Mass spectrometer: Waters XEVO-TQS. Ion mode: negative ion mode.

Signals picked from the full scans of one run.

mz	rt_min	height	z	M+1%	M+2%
360.679	7.34	1.0e7	-	-	-
361.063	7.34	9.5e6	-	-	-
536.491	7.34	9.1e6	-	-	-
296.713	7.34	8.5e6	-	-	-
388.274	7.34	8.1e6	-	-	-
539.180	7.34	7.8e6	-	-	-
326.295	7.34	7.5e6	-	-	-
262.521	7.38	2.0e7	-	-	-
410.940	7.38	1.9e7	-	-	-
263.289	7.38	1.7e7	-	-	-
410.748	7.38	1.6e7	-	-	-
439.687	7.38	1.2e7	-	-	-
489.882	7.38	1.2e7	-	-	-
538.988	7.38	1.1e7	-	-	-
412.860	7.38	1.1e7	-	-	-
412.668	7.38	1.1e7	-	-	-
360.422	7.38	1.0e7	-	-	-
412.604	7.38	1.0e7	-	-	-
536.875	7.38	9.7e6	-	-	-
435.461	7.38	9.2e6	-	-	-
588.796	7.38	8.9e6	-	-	-
360.999	7.38	8.6e6	-	-	-
360.358	7.38	8.6e6	-	-	-
536.939	7.38	8.5e6	-	-	-
288.197	7.41	1.5e7	-	-	-
538.539	7.41	1.3e7	-	-	-
408.379	7.41	1.2e7	-	-	-
408.699	7.41	1.2e7	-	-	-
538.924	7.41	1.1e7	-	-	-
538.860	7.41	1.1e7	-	-	-
261.432	7.41	1.0e7	-	-	-
412.284	7.41	1.0e7	-	-	-
536.683	7.41	9.7e6	-	-	-
433.989	7.41	9.4e6	-	-	-
539.244	7.41	8.4e6	-	-	-
409.211	7.41	7.6e6	-	-	-
538.732	7.44	1.4e7	-	-	-
538.475	7.44	1.4e7	-	-	-
439.751	7.44	1.3e7	-	-	-
489.818	7.44	1.3e7	-	-	-
588.668	7.44	9.9e6	-	-	-
441.480	7.48	2.1e7	-	-	-
439.623	7.48	2.0e7	-	-	-
438.215	7.48	1.6e7	-	-	-
441.608	7.48	1.0e7	-	-	-
588.476	7.48	8.7e6	-	-	-
283.587	7.48	7.5e6	-	-	-
261.304	7.51	1.8e7	-	-	-
539.052	7.51	1.1e7	-	-	-
493.147	7.51	1.0e7	-	-	-
411.132	7.55	1.3e7	-	-	-
538.604	7.55	1.2e7	-	-	-
492.315	7.55	1.1e7	-	-	-
433.861	7.55	9.3e6	-	-	-
586.556	7.55	9.0e6	-	-	-
170.055	7.55	9.0e6	-	-	-
410.363	7.58	1.7e7	-	-	-
411.004	7.58	1.6e7	-	-	-
408.571	7.58	1.4e7	-	-	-
408.891	7.58	1.3e7	-	-	-
408.827	7.58	1.2e7	-	-	-
315.090	7.58	1.1e7	-	-	-
408.443	7.58	1.1e7	-	-	-
360.935	7.58	1.0e7	-	-	-
410.235	7.58	9.3e6	-	-	-
263.161	7.61	2.0e7	-	-	-
314.706	7.61	1.4e7	-	-	-
314.834	7.61	1.3e7	-	-	-
314.962	7.61	1.3e7	-	-	-
433.733	7.61	8.5e6	-	-	-
410.620	7.65	2.0e7	-	-	-
313.425	7.65	1.9e7	-	-	-
408.763	7.65	1.3e7	-	-	-
314.514	7.65	1.2e7	-	-	-
408.635	7.65	1.2e7	-	-	-
315.026	7.65	1.2e7	-	-	-
411.260	7.65	1.0e7	-	-	-
413.052	7.65	1.0e7	-	-	-
409.147	7.65	8.9e6	-	-	-
410.684	7.68	1.9e7	-	-	-
410.812	7.68	1.7e7	-	-	-
410.876	7.68	1.6e7	-	-	-
411.068	7.68	1.6e7	-	-	-
408.955	7.68	1.3e7	-	-	-
314.770	7.68	1.3e7	-	-	-
410.299	7.68	1.3e7	-	-	-
409.019	7.68	1.2e7	-	-	-
412.732	7.68	1.2e7	-	-	-
412.540	7.68	1.1e7	-	-	-
360.807	7.68	1.0e7	-	-	-
409.083	7.68	9.2e6	-	-	-
433.605	7.68	8.6e6	-	-	-
433.669	7.68	8.2e6	-	-	-
315.218	7.68	7.8e6	-	-	-
410.555	7.72	1.7e7	-	-	-
410.491	7.72	1.7e7	-	-	-
410.427	7.72	1.5e7	-	-	-
263.353	7.72	1.3e7	-	-	-
412.476	7.72	1.1e7	-	-	-
334.299	7.72	8.9e6	-	-	-
314.898	7.75	1.3e7	-	-	-
412.796	7.75	1.1e7	-	-	-
253.492	7.75	1.1e7	-	-	-
412.989	7.75	1.0e7	-	-	-
360.743	7.75	1.0e7	-	-	-
360.615	7.75	9.9e6	-	-	-
361.063	7.75	9.1e6	-	-	-
412.348	7.75	8.6e6	-	-	-
408.315	7.75	7.7e6	-	-	-
297.738	7.78	1.1e7	-	-	-
315.282	7.82	9.6e6	-	-	-
283.523	7.92	1.1e7	-	-	-
218.786	7.92	8.8e6	-	-	-
313.553	7.92	8.3e6	-	-	-
326.295	7.95	1.1e7	-	-	-
157.440	7.99	1.1e7	-	-	-
181.069	7.99	9.6e6	-	-	-
180.557	8.02	8.6e6	-	-	-
180.941	8.05	1.3e7	-	-	-
234.987	8.09	2.1e7	-	-	-
230.760	8.09	2.0e7	-	-	-
234.923	8.09	2.0e7	-	-	-
230.824	8.09	1.9e7	-	-	-
235.115	8.09	1.9e7	-	-	-
232.361	8.09	1.8e7	-	-	-
234.474	8.09	1.7e7	-	-	-
162.627	8.09	1.7e7	-	-	-
333.851	8.09	1.7e7	-	-	-
334.107	8.09	1.7e7	-	-	-
333.915	8.09	1.6e7	-	-	-
333.531	8.09	1.5e7	-	-	-
233.194	8.09	1.5e7	-	-	-
254.068	8.09	1.4e7	-	-	-
334.043	8.09	1.4e7	-	-	-
258.102	8.09	1.3e7	-	-	-
427.138	8.09	1.2e7	-	-	-
155.390	8.09	1.1e7	-	-	-
257.590	8.12	2.0e7	-	-	-
163.011	8.12	2.0e7	-	-	-
257.654	8.12	2.0e7	-	-	-
234.666	8.12	2.0e7	-	-	-
323.094	8.12	2.0e7	-	-	-
230.504	8.12	2.0e7	-	-	-
257.526	8.12	2.0e7	-	-	-
258.038	8.12	1.9e7	-	-	-
257.462	8.12	1.9e7	-	-	-
257.398	8.12	1.9e7	-	-	-
449.547	8.12	1.9e7	-	-	-
253.620	8.12	1.9e7	-	-	-
257.974	8.12	1.8e7	-	-	-
257.846	8.12	1.8e7	-	-	-
235.051	8.12	1.8e7	-	-	-
230.696	8.12	1.8e7	-	-	-
234.538	8.12	1.8e7	-	-	-
333.723	8.12	1.7e7	-	-	-
232.297	8.12	1.6e7	-	-	-
398.391	8.12	1.6e7	-	-	-
218.978	8.12	1.6e7	-	-	-
231.017	8.12	1.6e7	-	-	-
254.004	8.12	1.6e7	-	-	-
234.410	8.12	1.6e7	-	-	-
257.782	8.12	1.5e7	-	-	-
333.979	8.12	1.5e7	-	-	-
253.364	8.12	1.5e7	-	-	-
234.346	8.12	1.5e7	-	-	-
322.710	8.12	1.5e7	-	-	-
399.543	8.12	1.5e7	-	-	-
254.132	8.12	1.5e7	-	-	-
322.774	8.12	1.4e7	-	-	-
230.953	8.12	1.4e7	-	-	-
230.888	8.12	1.4e7	-	-	-
333.466	8.12	1.4e7	-	-	-
230.632	8.12	1.4e7	-	-	-
230.440	8.12	1.2e7	-	-	-
377.134	8.12	1.1e7	-	-	-
333.595	8.16	1.7e7	-	-	-
449.611	8.16	1.4e7	-	-	-
334.235	8.16	1.4e7	-	-	-
377.070	8.16	1.1e7	-	-	-
334.363	8.16	1.0e7	-	-	-
334.171	8.19	1.3e7	-	-	-
333.402	8.19	1.3e7	-	-	-
181.133	8.19	1.1e7	-	-	-
181.197	8.19	1.1e7	-	-	-
180.813	8.22	1.6e7	-	-	-
180.621	8.22	1.3e7	-	-	-
426.818	8.22	1.0e7	-	-	-
178.572	8.26	1.9e7	-	-	-
179.148	8.26	1.9e7	-	-	-
333.787	8.26	1.8e7	-	-	-
178.508	8.26	1.7e7	-	-	-
179.212	8.26	1.7e7	-	-	-
178.444	8.26	1.5e7	-	-	-
180.749	8.26	1.3e7	-	-	-
181.005	8.26	1.3e7	-	-	-
181.069	8.26	1.3e7	-	-	-
178.636	8.29	2.0e7	-	-	-
333.659	8.29	1.7e7	-	-	-
180.877	8.29	1.6e7	-	-	-
778.999	8.29	1.6e7	-	-	-
475.477	8.29	1.5e7	-	-	-
180.685	8.29	1.5e7	-	-	-
162.563	8.36	1.5e7	-	-	-
162.499	8.36	1.4e7	-	-	-
162.755	8.43	2.1e7	-	-	-
460.431	8.43	2.0e7	-	-	-
810.816	8.43	2.0e7	-	-	-
810.880	8.43	2.0e7	-	-	-
162.691	8.43	2.0e7	-	-	-
162.819	8.43	1.9e7	-	-	-
458.702	8.43	1.8e7	-	-	-
163.331	8.43	1.5e7	-	-	-
213.535	8.43	1.1e7	-	-	-
163.075	8.46	2.1e7	-	-	-
162.947	8.46	2.1e7	-	-	-
460.623	8.46	1.8e7	-	-	-
460.495	8.46	1.6e7	-	-	-
219.042	8.46	1.5e7	-	-	-
163.203	8.50	2.0e7	-	-	-
163.267	8.50	1.9e7	-	-	-
460.751	8.50	1.8e7	-	-	-
460.687	8.50	1.6e7	-	-	-
460.879	8.50	1.3e7	-	-	-
396.086	8.50	1.2e7	-	-	-
253.492	8.53	2.1e7	-	-	-
136.883	8.53	2.1e7	-	-	-
253.684	8.53	2.0e7	-	-	-
136.819	8.53	2.0e7	-	-	-
254.068	8.53	2.0e7	-	-	-
136.499	8.53	2.0e7	-	-	-
137.011	8.53	1.9e7	-	-	-
136.691	8.53	1.8e7	-	-	-
135.282	8.53	1.8e7	-	-	-
170.311	8.53	1.8e7	-	-	-
234.731	8.53	1.7e7	-	-	-
168.198	8.53	1.7e7	-	-	-
253.364	8.53	1.6e7	-	-	-
253.428	8.53	1.6e7	-	-	-
234.602	8.53	1.6e7	-	-	-
258.038	8.53	1.6e7	-	-	-
137.075	8.53	1.5e7	-	-	-
135.346	8.53	1.5e7	-	-	-
235.051	8.53	1.3e7	-	-	-
257.782	8.56	1.9e7	-	-	-
257.910	8.56	1.7e7	-	-	-
218.722	8.56	1.4e7	-	-	-
409.915	8.56	1.3e7	-	-	-
170.375	8.56	1.2e7	-	-	-
341.214	8.60	2.1e7	-	-	-
218.658	8.60	1.7e7	-	-	-
218.850	8.60	1.7e7	-	-	-
218.786	8.60	1.5e7	-	-	-
219.234	8.60	1.4e7	-	-	-
409.787	8.63	1.3e7	-	-	-
409.723	8.63	1.3e7	-	-	-
155.326	8.63	1.2e7	-	-	-
409.979	8.67	1.4e7	-	-	-
494.044	8.67	1.4e7	-	-	-
410.363	8.67	1.3e7	-	-	-
219.170	8.67	1.3e7	-	-	-
410.620	8.67	1.1e7	-	-	-
162.883	8.70	2.0e7	-	-	-
481.303	8.70	1.2e7	-	-	-
218.914	8.73	1.5e7	-	-	-
168.134	8.73	1.3e7	-	-	-
481.367	8.73	1.2e7	-	-	-
410.427	8.73	1.1e7	-	-	-
481.431	8.73	1.0e7	-	-	-
323.030	8.73	1.0e7	-	-	-
157.440	8.77	2.1e7	-	-	-
170.247	8.77	1.9e7	-	-	-
493.980	8.77	1.6e7	-	-	-
219.106	8.77	1.5e7	-	-	-
445.129	8.77	1.0e7	-	-	-
337.116	8.77	9.8e6	-	-	-
162.563	8.80	1.4e7	-	-	-
162.499	8.80	1.2e7	-	-	-
395.893	8.80	1.2e7	-	-	-
396.342	8.80	1.2e7	-	-	-
395.958	8.84	1.4e7	-	-	-
396.150	8.84	1.1e7	-	-	-
480.983	8.84	9.9e6	-	-	-
410.043	8.87	1.6e7	-	-	-
181.069	8.87	1.2e7	-	-	-
224.741	8.87	1.2e7	-	-	-
481.047	8.87	1.2e7	-	-	-
159.873	8.87	1.1e7	-	-	-
410.491	8.87	1.1e7	-	-	-
224.933	8.87	1.1e7	-	-	-
323.094	8.87	1.1e7	-	-	-
494.556	8.87	9.2e6	-	-	-
323.222	8.87	9.1e6	-	-	-
298.122	8.90	1.9e7	-	-	-
327.512	8.90	1.7e7	-	-	-
313.489	8.90	1.5e7	-	-	-
395.829	8.90	1.4e7	-	-	-
494.364	8.90	1.3e7	-	-	-
313.617	8.90	1.3e7	-	-	-
322.902	8.90	1.1e7	-	-	-
180.685	8.90	9.9e6	-	-	-
409.659	8.90	9.9e6	-	-	-
159.745	8.90	9.9e6	-	-	-
322.966	8.90	9.7e6	-	-	-
327.384	8.94	2.0e7	-	-	-
327.576	8.94	1.6e7	-	-	-
410.235	8.94	1.5e7	-	-	-
337.052	8.94	1.3e7	-	-	-
444.937	8.94	1.1e7	-	-	-
181.133	8.94	1.1e7	-	-	-
481.175	8.94	1.1e7	-	-	-
337.244	8.94	9.5e6	-	-	-
168.070	8.94	9.2e6	-	-	-
224.549	8.94	9.2e6	-	-	-
298.378	8.97	1.8e7	-	-	-
341.342	8.97	1.7e7	-	-	-
298.314	8.97	1.7e7	-	-	-
410.107	8.97	1.3e7	-	-	-
481.111	8.97	1.3e7	-	-	-
180.621	8.97	1.1e7	-	-	-
298.186	9.01	1.7e7	-	-	-
180.749	9.01	1.2e7	-	-	-
481.239	9.01	1.2e7	-	-	-
298.506	9.01	1.1e7	-	-	-
395.637	9.01	1.1e7	-	-	-
396.278	9.01	1.0e7	-	-	-
410.555	9.01	1.0e7	-	-	-
224.613	9.01	1.0e7	-	-	-
224.485	9.01	9.1e6	-	-	-
225.125	9.01	9.1e6	-	-	-
225.061	9.01	8.8e6	-	-	-
327.448	9.04	2.1e7	-	-	-
297.866	9.04	2.0e7	-	-	-
298.442	9.04	1.5e7	-	-	-
313.553	9.04	1.4e7	-	-	-
298.570	9.04	1.2e7	-	-	-
323.158	9.04	1.1e7	-	-	-
181.005	9.04	1.0e7	-	-	-
691.165	9.04	9.2e6	-	-	-
298.058	9.07	2.0e7	-	-	-
327.320	9.07	1.9e7	-	-	-
341.406	9.07	1.8e7	-	-	-
341.470	9.07	1.7e7	-	-	-
298.250	9.07	1.7e7	-	-	-
135.410	9.07	1.7e7	-	-	-
410.171	9.07	1.5e7	-	-	-
297.994	9.07	1.4e7	-	-	-
341.534	9.07	1.3e7	-	-	-
61.379	9.07	1.2e7	-	-	-
322.710	9.07	9.0e6	-	-	-
296.585	9.11	2.0e7	-	-	-
297.930	9.11	1.8e7	-	-	-
283.267	9.11	1.2e7	-	-	-
459.407	9.18	9.3e6	-	-	-
261.048	9.21	1.5e7	-	-	-
261.176	9.21	8.7e6	-	-	-
223.909	9.24	2.1e7	-	-	-
262.905	9.24	1.8e7	-	-	-
223.589	9.24	1.8e7	-	-	-
223.525	9.24	1.8e7	-	-	-
262.777	9.24	1.8e7	-	-	-
262.713	9.24	1.8e7	-	-	-
262.841	9.24	1.8e7	-	-	-
334.107	9.24	1.7e7	-	-	-
262.585	9.24	1.7e7	-	-	-
263.097	9.24	1.7e7	-	-	-
262.521	9.24	1.7e7	-	-	-
223.461	9.24	1.6e7	-	-	-
223.397	9.24	1.6e7	-	-	-
262.649	9.24	1.5e7	-	-	-
262.969	9.24	1.5e7	-	-	-
223.717	9.24	1.5e7	-	-	-
221.411	9.24	1.5e7	-	-	-
221.860	9.24	1.4e7	-	-	-
221.604	9.24	1.3e7	-	-	-
221.668	9.24	1.3e7	-	-	-
221.988	9.24	1.3e7	-	-	-
222.052	9.24	1.3e7	-	-	-
221.732	9.24	1.3e7	-	-	-
221.924	9.24	1.3e7	-	-	-
262.393	9.24	1.3e7	-	-	-
221.475	9.24	1.2e7	-	-	-
136.755	9.28	2.0e7	-	-	-
136.947	9.28	1.8e7	-	-	-
180.877	9.28	1.5e7	-	-	-
180.813	9.28	1.5e7	-	-	-
137.139	9.28	1.5e7	-	-	-
224.805	9.28	1.3e7	-	-	-
180.941	9.28	1.3e7	-	-	-
178.380	9.28	1.2e7	-	-	-
236.587	9.31	1.7e7	-	-	-
254.004	9.31	1.5e7	-	-	-
254.132	9.31	1.4e7	-	-	-
253.940	9.31	1.4e7	-	-	-
253.876	9.31	1.4e7	-	-	-
258.102	9.31	1.4e7	-	-	-
133.297	9.31	1.4e7	-	-	-
260.984	9.31	1.4e7	-	-	-
254.068	9.31	1.3e7	-	-	-
132.337	9.31	1.3e7	-	-	-
253.428	9.31	1.3e7	-	-	-
